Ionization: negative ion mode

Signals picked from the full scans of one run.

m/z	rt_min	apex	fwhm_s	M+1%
575.090	5.03	2.9e1	6	-
190.878	5.03	2.0e1	9	-
322.744	5.03	1.8e1	17	-
220.822	5.05	3.4e1	10	-
360.712	5.05	2.7e1	6	-
529.693	5.05	1.8e1	12	-
430.785	5.05	1.5e1	13	-
454.653	5.05	1.0e1	7	-
244.849	5.07	3.4e1	34	-
299.778	5.07	2.7e1	24	-
366.715	5.07	2.7e1	8	-
234.862	5.07	1.6e1	12	-
145.892	5.08	2.0e1	19	-
340.842	5.10	2.3e1	17	-
247.931	5.10	1.9e1	8	-
248.926	5.12	3.1e1	7	-
362.722	5.12	2.9e1	12	-
148.895	5.12	2.0e1	35	-
309.770	5.12	1.9e1	13	-
216.820	5.12	1.7e1	8	-
115.918	5.12	1.0e1	5	-
503.135	5.15	3.0e1	7	-
450.666	5.15	2.7e1	6	-
418.773	5.15	2.4e1	17	-
102.931	5.15	2.1e1	8	-
446.658	5.15	2.0e1	10	-
187.883	5.15	1.5e1	11	-
204.883	5.15	1.3e1	8	-
236.862	5.17	2.2e1	7	-
101.964	5.17	1.8e1	12	-
438.661	5.17	1.8e1	9	-
144.890	5.19	3.7e1	127	-
240.855	5.19	3.6e1	11	-
366.714	5.19	2.6e1	5	-
176.851	5.19	1.2e1	9	-
102.961	5.20	1.7e1	13	-
778.955	5.20	1.5e1	10	-
146.895	5.22	3.8e1	9	-
270.855	5.22	3.3e1	23	-
900.103	5.22	3.1e1	4	-
246.847	5.22	3.1e1	15	-
360.707	5.22	2.7e1	8	-
897.085	5.22	2.2e1	4	-
239.860	5.22	1.7e1	10	-
234.865	5.22	1.4e1	10	-
902.106	5.24	2.9e1	6	-
363.716	5.24	2.6e1	15	-
298.786	5.24	2.5e1	7	-
401.799	5.24	1.9e1	8	-
148.893	5.25	2.1e1	12	-
390.789	5.27	1.7e1	6	-
163.886	5.29	1.7e1	15	-
216.822	5.29	1.4e1	7	-
246.929	5.31	2.4e1	9	-
715.217	5.31	2.4e1	10	-
247.930	5.32	2.0e1	12	-
533.684	5.34	2.2e1	9	-
923.257	5.36	2.4e1	11	-
394.817	5.36	1.7e1	10	-
492.087	5.37	3.9e1	11	-
301.774	5.37	3.6e1	15	-
383.198	5.37	2.6e1	8	-
301.779	5.39	3.2e1	7	-
923.276	5.39	2.8e1	7	-
808.146	5.39	2.4e1	6	-
148.896	5.39	1.8e1	8	-
895.325	5.41	3.0e1	10	-
238.858	5.41	2.6e1	17	-
218.820	5.41	2.2e1	12	-
918.066	5.41	1.6e1	6	-
222.820	5.42	2.3e1	8	-
478.063	5.42	2.0e1	6	-
380.729	5.42	1.5e1	7	-
244.847	5.44	2.7e1	14	-
683.197	5.44	1.9e1	4	-
163.883	5.44	1.9e1	5	-
166.887	5.44	1.7e1	7	-
237.862	5.48	1.8e1	10	-
214.828	5.48	1.7e1	7	-
246.849	5.49	2.9e1	11	-
246.925	5.49	2.6e1	15	-
101.962	5.49	1.6e1	12	-
240.857	5.51	3.5e1	15	-
310.769	5.51	3.3e1	9	-
145.893	5.51	2.1e1	41	-
142.890	5.51	1.9e1	8	-
188.881	5.51	1.6e1	6	-
294.791	5.51	1.1e1	9	-
250.933	5.53	3.6e1	44	-
190.880	5.53	2.6e1	26	-
344.850	5.53	2.2e1	10	-
104.927	5.53	1.1e1	7	-
248.931	5.54	3.3e1	54	-
174.891	5.54	1.9e1	30	-
1097.179	5.54	1.8e1	5	-
488.653	5.54	1.6e1	7	-
589.560	5.54	1.4e1	8	-
102.962	5.54	1.1e1	11	-
220.816	5.56	2.7e1	10	-
166.884	5.56	1.6e1	22	-
299.779	5.58	3.5e1	22	-
246.929	5.60	3.0e1	24	-
496.705	5.60	2.3e1	18	-
587.588	5.60	1.3e1	8	-
789.234	5.61	2.5e1	7	-
236.865	5.63	1.8e1	8	-
142.892	5.65	2.6e1	11	-
320.738	5.65	1.7e1	11	-
454.660	5.65	1.3e1	6	-
429.787	5.66	3.3e1	22	-
148.897	5.66	2.0e1	13	-
729.034	5.66	1.1e1	7	-
401.803	5.68	1.8e1	7	-
238.858	5.68	1.6e1	9	-
246.847	5.70	2.6e1	20	-
187.882	5.70	1.7e1	14	-
299.782	5.71	2.7e1	10	-
220.820	5.73	2.8e1	13	-
243.857	5.73	2.3e1	11	-
566.672	5.73	1.1e1	9	-
383.197	5.75	3.3e1	7	-
298.787	5.75	3.0e1	11	-
247.935	5.75	1.5e1	7	-
446.677	5.77	2.0e1	8	-
505.709	5.77	1.3e1	11	-
310.774	5.78	3.4e1	14	-
362.714	5.78	3.1e1	8	-
137.004	5.78	2.8e1	11	-
309.773	5.78	2.2e1	19	-
217.822	5.80	2.1e1	12	-
533.694	5.80	1.2e1	12	-
190.884	5.82	3.0e1	11	-
116.924	5.82	2.7e1	47	-
234.868	5.82	1.7e1	8	-
244.849	5.83	2.9e1	14	-
101.962	5.83	2.0e1	14	-
137.004	5.85	3.0e1	46	-
452.205	5.85	2.8e1	4	-
271.854	5.85	1.1e1	8	-
301.778	5.87	3.7e1	34	-
342.843	5.87	2.3e1	7	-
243.849	5.87	1.8e1	8	-
894.303	5.87	1.8e1	7	-
102.960	5.87	1.2e1	10	-
755.192	5.88	3.1e1	4	-
270.853	5.88	2.9e1	13	-
713.212	5.88	2.4e1	5	-
259.815	5.88	1.4e1	11	-
148.895	5.90	2.1e1	5	-
188.879	5.90	1.6e1	14	-
216.820	5.92	1.6e1	16	-
240.858	5.94	3.8e1	27	-
115.916	5.97	1.7e1	56	-
724.916	5.99	4.1e1	4	-
444.088	5.99	3.9e1	3	-
618.970	5.99	3.3e1	7	-
726.898	5.99	3.2e1	6	-
820.790	5.99	2.8e1	5	-
184.882	6.05	1.5e1	4	-
360.706	6.07	2.5e1	9	-
322.746	6.07	2.1e1	15	-
102.932	6.07	2.1e1	6	-
667.048	6.11	1.8e1	7	-
187.882	6.11	1.7e1	7	-
218.823	6.14	3.2e1	8	-
817.150	6.14	3.0e1	9	-
148.897	6.14	2.3e1	35	-
101.965	6.14	2.0e1	29	-
462.125	6.16	3.0e1	6	-
246.927	6.16	2.2e1	24	-
166.882	6.16	1.9e1	7	-
963.098	6.17	4.1e1	5	-
238.859	6.17	3.0e1	16	-
1042.055	6.17	2.7e1	7	-
192.882	6.17	1.6e1	24	-
145.894	6.19	2.5e1	35	-
1106.979	6.19	2.4e1	8	-
200.887	6.19	2.1e1	8	-
1019.179	6.19	1.6e1	6	-
140.894	6.22	3.1e1	30	-
216.820	6.24	2.3e1	6	-
364.720	6.26	2.6e1	15	-
219.822	6.28	2.1e1	13	-
604.618	6.28	1.4e1	7	-
270.857	6.29	3.2e1	13	-
299.778	6.29	2.7e1	14	-
418.775	6.29	2.3e1	7	-
401.791	6.29	2.0e1	15	-
303.774	6.31	4.1e1	41	-
202.888	6.31	2.8e1	24	-
496.712	6.31	2.4e1	9	-
298.788	6.33	3.8e1	6	-
310.770	6.33	2.9e1	10	-
437.227	6.33	2.8e1	8	-
238.863	6.34	3.3e1	15	-
143.893	6.34	3.0e1	23	-
142.889	6.34	2.9e1	10	-
390.791	6.34	2.8e1	9	-
531.701	6.34	2.0e1	10	-
248.929	6.36	2.9e1	17	-
447.667	6.36	2.2e1	7	-
187.884	6.36	1.5e1	10	-
317.749	6.36	1.5e1	5	-
1136.953	6.38	2.5e1	5	-
904.121	6.38	1.6e1	8	-
1138.947	6.39	3.8e1	7	-
915.108	6.39	3.7e1	8	-
195.058	6.39	3.6e1	5	-
827.214	6.39	3.1e1	9	-
1033.055	6.39	2.7e1	8	-
1134.972	6.39	2.6e1	6	-
1095.003	6.39	2.5e1	12	-
533.152	6.39	2.4e1	4	-
816.151	6.39	2.3e1	5	-
1057.014	6.39	2.2e1	4	-
890.144	6.39	2.1e1	7	-
1142.959	6.39	1.5e1	8	-
843.166	6.41	3.7e1	8	-
1062.970	6.41	2.4e1	6	-
1137.971	6.41	2.3e1	6	-
907.129	6.41	2.3e1	11	-
826.200	6.41	2.0e1	6	-
180.931	6.41	1.4e1	11	-
888.151	6.43	3.6e1	8	-
1135.948	6.43	2.5e1	6	-
881.131	6.43	2.1e1	8	-
234.867	6.43	1.6e1	9	-
430.788	6.43	1.2e1	12	-
299.773	6.45	2.3e1	9	-
359.102	6.45	2.3e1	8	-
163.887	6.45	1.9e1	18	-
236.863	6.45	1.7e1	8	-
844.152	6.45	1.6e1	13	-
294.795	6.45	1.2e1	11	-
163.883	6.46	1.8e1	19	-
242.854	6.48	3.2e1	18	-
204.880	6.48	1.6e1	10	-
322.740	6.50	1.8e1	14	-
365.726	6.51	2.7e1	7	-
916.116	6.51	2.5e1	6	-
986.065	6.51	2.5e1	5	-
390.109	6.51	2.3e1	6	-
1063.013	6.51	1.7e1	5	-
359.706	6.53	1.9e1	7	-
913.101	6.55	1.7e1	8	-
1056.998	6.55	1.7e1	7	-
564.694	6.55	1.4e1	12	-
825.202	6.56	3.6e1	6	-
142.893	6.56	2.6e1	12	-
465.213	6.56	2.2e1	5	-
445.668	6.56	1.7e1	8	-
490.751	6.56	1.6e1	9	-
340.847	6.60	2.9e1	23	-
401.795	6.60	2.3e1	28	-
145.888	6.60	2.1e1	8	-
187.885	6.60	2.0e1	10	-
243.848	6.60	1.9e1	15	-
529.689	6.60	1.8e1	11	-
311.773	6.60	1.2e1	9	-
439.661	6.60	1.1e1	14	-
362.712	6.62	3.5e1	9	-
219.819	6.62	2.2e1	9	-
301.777	6.63	3.8e1	9	-
190.881	6.63	3.1e1	65	-
309.768	6.63	1.9e1	13	-
555.634	6.63	1.3e1	8	-
358.708	6.65	2.6e1	12	-
259.816	6.65	2.3e1	20	-
342.845	6.65	2.2e1	30	-
503.715	6.65	1.7e1	13	-
189.879	6.65	1.4e1	9	-
245.849	6.65	1.3e1	5	-
174.857	6.65	1.2e1	10	-
220.820	6.67	3.6e1	11	-
310.768	6.67	3.5e1	7	-
363.712	6.67	2.4e1	9	-
443.702	6.67	2.0e1	6	-
534.680	6.67	2.0e1	7	-
296.784	6.67	1.9e1	8	-
204.881	6.67	1.8e1	8	-
440.669	6.67	1.7e1	9	-
538.709	6.68	1.8e1	7	-
240.854	6.70	3.8e1	10	-
320.744	6.70	3.0e1	11	-
401.785	6.70	1.8e1	12	-
668.541	6.70	1.3e1	10	-
535.702	6.70	1.3e1	10	-
847.141	6.72	3.6e1	8	-
166.884	6.72	2.3e1	11	-
324.751	6.72	2.1e1	9	-
217.820	6.72	1.8e1	6	-
247.927	6.72	1.4e1	14	-
344.847	6.73	2.9e1	10	-
238.862	6.73	2.4e1	11	-
256.821	6.73	2.1e1	7	-
491.126	6.73	1.6e1	6	-
146.925	6.73	1.2e1	7	-
144.891	6.75	3.4e1	14	-
270.855	6.75	3.1e1	61	-
184.881	6.75	1.5e1	14	-
100.930	6.75	8.4e0	7	-
521.156	6.77	2.7e1	5	-
993.084	6.77	2.2e1	6	-
884.148	6.77	1.7e1	8	-
591.562	6.77	1.3e1	7	-
362.721	6.79	3.4e1	11	-
298.794	6.79	2.8e1	6	-
248.930	6.79	2.7e1	6	-
529.671	6.79	2.3e1	7	-
406.708	6.79	1.4e1	9	-
180.935	6.79	1.1e1	12	-
143.895	6.80	3.6e1	18	-
322.745	6.80	2.7e1	18	-
448.669	6.80	1.9e1	8	-
340.851	6.80	1.8e1	11	-
174.856	6.80	1.6e1	11	-
204.884	6.80	1.2e1	8	-
292.800	6.80	7.1e0	11	-
246.847	6.82	3.0e1	12	-
148.894	6.82	2.6e1	16	-
444.673	6.82	2.4e1	11	-
246.927	6.82	2.1e1	31	-
144.894	6.84	2.6e1	8	-
200.883	6.84	2.2e1	8	-
174.890	6.84	1.6e1	15	-
430.786	6.84	1.3e1	6	-
616.617	6.84	1.1e1	10	-
437.222	6.85	4.1e1	8	-
429.792	6.85	2.9e1	4	-
625.140	6.85	1.8e1	8	-
100.927	6.85	1.5e1	16	-
490.755	6.87	1.9e1	13	-
145.893	6.89	2.8e1	54	-
390.801	6.89	2.1e1	7	-
245.807	6.89	1.6e1	8	-
408.699	6.89	1.2e1	6	-
299.778	6.90	2.8e1	11	-
245.851	6.90	2.0e1	9	-
262.810	6.90	2.0e1	9	-
217.821	6.90	1.9e1	9	-
623.125	6.90	1.2e1	10	-
200.889	6.92	2.0e1	10	-
115.915	6.92	1.5e1	16	-
527.685	6.94	1.9e1	14	-
529.691	6.96	2.3e1	13	-
163.883	6.96	1.8e1	15	-
403.696	6.96	1.0e1	6	-
237.860	6.96	1.0e1	6	-
250.932	6.97	2.6e1	8	-
189.879	6.97	1.2e1	10	-
590.624	6.97	1.2e1	8	-
562.691	6.97	1.1e1	11	-
144.890	6.99	4.1e1	33	-
301.769	6.99	2.9e1	6	-
188.879	6.99	2.3e1	18	-
494.719	7.01	1.9e1	7	-
184.884	7.01	1.5e1	7	-
234.867	7.01	1.3e1	10	-
739.515	7.01	9.1e0	10	-
377.695	7.02	1.1e1	12	-
651.653	7.02	9.5e0	8	-
123.964	7.02	9.1e0	8	-
456.652	7.02	6.7e0	12	-
142.888	7.04	2.6e1	7	-
247.932	7.04	2.1e1	26	-
166.881	7.04	1.8e1	6	-
413.731	7.04	1.3e1	7	-
566.686	7.06	1.3e1	9	-
214.823	7.07	1.9e1	31	-
416.766	7.07	1.8e1	8	-
630.566	7.07	1.7e1	6	-
386.730	7.07	1.1e1	11	-
449.672	7.09	2.4e1	8	-
412.744	7.09	1.2e1	13	-
316.744	7.09	1.1e1	10	-
310.772	7.11	3.8e1	26	-
298.784	7.11	3.1e1	27	-
220.825	7.11	2.3e1	6	-
420.768	7.11	1.4e1	11	-
536.691	7.11	1.4e1	7	-
534.689	7.13	1.4e1	8	-
180.937	7.13	1.0e1	22	-
143.891	7.14	2.8e1	10	-
529.678	7.14	2.1e1	5	-
102.931	7.14	2.1e1	9	-
158.933	7.14	8.6e0	23	-
381.727	7.16	2.0e1	5	-
216.816	7.16	1.7e1	10	-
447.661	7.16	1.6e1	5	-
496.711	7.16	1.6e1	13	-
257.820	7.16	1.4e1	8	-
436.655	7.16	1.4e1	5	-
233.808	7.16	1.3e1	9	-
143.893	7.18	3.3e1	68	-
250.934	7.18	2.8e1	9	-
450.667	7.18	1.9e1	9	-
256.819	7.18	1.6e1	10	-
100.931	7.18	1.4e1	13	-
771.224	7.19	3.0e1	9	-
202.884	7.19	2.5e1	7	-
